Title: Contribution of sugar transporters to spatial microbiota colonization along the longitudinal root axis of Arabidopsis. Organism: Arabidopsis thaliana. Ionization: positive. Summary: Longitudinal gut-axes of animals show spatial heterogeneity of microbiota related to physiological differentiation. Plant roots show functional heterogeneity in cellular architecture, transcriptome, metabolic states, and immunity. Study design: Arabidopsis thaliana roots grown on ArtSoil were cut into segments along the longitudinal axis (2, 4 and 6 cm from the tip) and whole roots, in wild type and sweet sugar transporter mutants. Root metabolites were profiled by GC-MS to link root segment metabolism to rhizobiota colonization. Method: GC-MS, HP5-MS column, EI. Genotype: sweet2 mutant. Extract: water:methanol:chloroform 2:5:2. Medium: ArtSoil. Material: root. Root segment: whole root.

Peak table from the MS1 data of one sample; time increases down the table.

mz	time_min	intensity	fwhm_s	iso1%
103.0	16.97	8.7e3	3	-
364.2	16.97	6.5e3	2	-
189.0	16.97	4.9e3	2	-
305.1	16.97	4.6e3	2	-
336.1	16.97	3.3e3	2	-
221.1	16.97	2.9e3	3	-
172.0	16.97	2.7e3	2	-
395.2	16.97	2.6e3	2	-
114.0	16.97	2.5e3	2	-
170.0	16.97	2.3e3	2	-
394.2	16.97	4.8e3	2	-
357.2	16.99	1.1e4	2	33
105.0	17.05	1.6e4	2	15
99.1	17.05	1.4e4	2	-
93.0	17.05	9.9e3	1	-
121.1	17.05	9.6e3	2	17
199.1	17.05	8.9e3	2	-
82.0	17.05	8.0e3	2	-
96.1	17.05	8.0e3	2	-
174.1	17.05	7.6e3	2	-
101.0	17.05	7.3e3	2	-
87.0	17.05	5.2e3	2	-
126.0	17.05	5.0e3	3	-
210.1	17.05	4.2e3	2	-
110.1	17.05	4.0e3	2	-
189.0	17.05	3.5e3	5	-
88.0	17.05	3.3e3	2	-
171.1	17.05	2.1e4	2	17
72.1	17.05	1.9e4	2	-
84.1	17.05	1.8e4	2	-
85.1	17.05	1.8e4	2	-
61.0	17.05	1.7e4	2	8
271.2	17.05	1.7e4	2	24
109.1	17.05	1.6e4	2	-
89.0	17.05	1.5e4	2	-
241.1	17.05	1.5e4	2	-
70.1	17.05	1.4e4	2	-
215.1	17.05	1.4e4	2	25
112.1	17.05	1.3e4	2	-
188.1	17.05	1.2e4	2	-
327.3	17.05	1.1e4	2	31
135.0	17.05	1.1e4	2	-
173.1	17.05	9.7e3	2	-
229.1	17.05	8.9e3	2	-
311.2	17.05	7.7e3	2	33
154.1	17.05	7.6e3	2	-
125.1	17.05	7.4e3	2	-
107.0	17.05	7.3e3	2	-
157.0	17.05	7.3e3	2	-
355.3	17.05	7.2e3	2	-
213.1	17.05	7.2e3	2	22
68.1	17.05	7.0e3	2	-
115.0	17.05	6.8e3	2	-
285.2	17.05	6.6e3	2	31
123.1	17.05	6.6e3	1	-
283.2	17.05	6.4e3	2	29
144.1	17.05	6.1e3	2	-
269.1	17.05	5.7e3	2	-
86.1	17.05	5.5e3	2	-
91.0	17.05	5.1e3	2	-
339.3	17.05	4.7e3	2	-
113.0	17.05	4.7e3	2	-
139.1	17.05	4.6e3	2	-
168.1	17.05	3.5e3	2	-
140.1	17.05	3.5e3	2	-
167.1	17.05	3.5e3	2	-
266.2	17.05	2.7e3	1	-
163.0	17.05	2.6e3	2	-
137.1	17.05	2.5e3	2	-
90.0	17.05	2.5e3	2	-
237.2	17.05	2.4e3	2	-
124.1	17.05	2.3e3	2	-
224.2	17.05	2.3e3	2	-
265.1	17.05	2.2e3	2	-
223.2	17.06	6.2e3	2	-
94.1	17.06	2.4e3	2	-
200.1	17.06	2.4e3	3	-
291.1	17.08	5.9e3	2	-
292.1	17.08	2.6e3	2	-
151.0	17.09	2.3e3	5	-
217.1	17.09	1.4e4	3	-
369.1	17.09	1.1e4	2	-
230.1	17.09	8.7e3	3	-
305.1	17.09	7.5e3	2	-
387.1	17.09	5.3e3	2	39
153.0	17.09	4.0e3	5	-
205.1	17.09	4.0e3	4	-
319.1	17.09	3.4e3	2	-
383.1	17.09	3.4e3	2	37
231.0	17.09	2.9e3	4	-
333.1	17.09	2.3e3	3	-
280.1	17.09	2.3e3	2	-
381.1	17.09	2.2e3	2	-
255.1	17.09	1.4e4	2	26
398.1	17.09	1.3e4	2	33
587.3	17.09	1.1e4	2	46
204.1	17.09	1.1e4	3	-
344.1	17.09	1.1e4	2	-
270.1	17.09	9.8e3	2	-
318.1	17.09	9.4e3	2	-
239.0	17.09	8.3e3	2	27
407.1	17.09	6.2e3	2	35
394.1	17.09	6.0e3	2	42
225.0	17.09	6.0e3	2	-
181.0	17.09	5.5e3	2	-
169.0	17.09	5.2e3	3	-
433.2	17.09	4.5e3	2	-
308.1	17.09	4.3e3	2	-
497.2	17.09	4.2e3	2	44
432.2	17.09	3.8e3	2	-
306.1	17.09	3.5e3	2	-
371.1	17.09	3.0e3	2	33
190.0	17.09	2.9e3	3	-
331.1	17.09	2.9e3	4	-
332.1	17.09	2.5e3	3	-
409.1	17.09	2.2e3	2	23
422.1	17.10	1.6e4	2	37
345.1	17.10	8.0e3	2	-
370.1	17.10	6.5e3	2	-
373.1	17.10	5.3e3	2	38
245.1	17.10	4.8e3	3	-
389.1	17.10	4.2e3	2	26
142.0	17.10	4.0e3	4	-
367.1	17.10	2.8e3	2	40
434.2	17.10	2.5e3	2	40
226.0	17.10	2.5e3	3	-
469.1	17.10	2.3e3	2	-
219.0	17.11	3.5e3	6	-
115.0	17.12	1.2e4	2	-
210.0	17.12	9.2e3	1	-
155.1	17.12	9.1e3	2	-
274.1	17.12	7.9e3	2	32
216.1	17.12	7.5e3	2	-
139.0	17.12	5.1e3	2	-
195.0	17.12	4.1e3	3	-
98.0	17.12	3.5e3	2	-
140.0	17.12	3.3e3	2	-
252.0	17.12	2.9e3	2	-
167.0	17.12	2.7e3	2	-
174.0	17.12	2.5e3	2	-
170.0	17.12	2.3e3	4	-
100.0	17.12	1.5e4	2	-
218.1	17.12	1.0e4	2	-
244.1	17.12	9.9e3	3	-
297.1	17.12	8.8e3	2	-
259.1	17.12	8.7e3	1	30
324.1	17.12	8.7e3	2	-
516.3	17.12	7.4e3	1	46
154.0	17.12	7.0e3	2	-
426.2	17.12	6.2e3	1	39
488.3	17.12	5.9e3	2	50
188.1	17.12	5.3e3	2	-
114.0	17.12	5.3e3	2	-
346.1	17.12	4.7e3	3	-
253.0	17.12	4.5e3	3	-
84.0	17.12	4.5e3	2	-
72.1	17.12	4.3e3	2	-
141.0	17.12	4.2e3	3	-
182.0	17.12	4.1e3	2	-
197.0	17.12	3.8e3	3	-
80.0	17.12	3.7e3	2	-
258.1	17.12	3.7e3	2	-
531.3	17.12	3.6e3	1	50
102.0	17.12	3.6e3	2	-
172.0	17.12	3.2e3	2	-
347.1	17.12	3.0e3	2	-
144.0	17.12	2.6e3	2	-
112.0	17.12	2.5e3	2	-
284.0	17.12	2.1e3	1	-
232.1	17.12	3.4e3	2	-
334.1	17.19	2.0e4	2	-
172.1	17.19	1.1e4	2	-
189.1	17.19	5.9e3	2	-
393.2	17.19	5.3e3	2	-
173.0	17.19	4.9e3	2	-
245.0	17.19	2.7e3	2	-
177.0	17.19	2.3e3	3	-
335.1	17.20	9.8e3	2	27
394.2	17.20	8.5e3	2	42
305.1	17.20	5.4e3	2	-
221.1	17.20	4.3e3	2	-
364.2	17.20	4.2e3	2	-
235.1	17.20	4.0e3	2	-
365.2	17.20	3.7e3	2	40
277.1	17.20	3.4e3	2	-
306.1	17.20	2.9e3	2	-
262.1	17.20	2.8e3	2	-
81.0	17.21	4.2e3	2	-
331.1	17.21	2.6e3	2	-
253.0	17.26	3.6e3	4	-
415.1	17.29	6.4e3	2	45
369.1	17.29	4.1e3	2	35
265.0	17.29	4.1e3	2	-
279.0	17.29	2.8e3	2	-
489.1	17.29	2.3e3	2	51
431.1	17.29	1.9e4	2	31
341.0	17.29	1.6e4	2	33
295.1	17.29	1.3e4	2	-
267.0	17.29	7.5e3	2	-
401.0	17.29	7.3e3	2	37
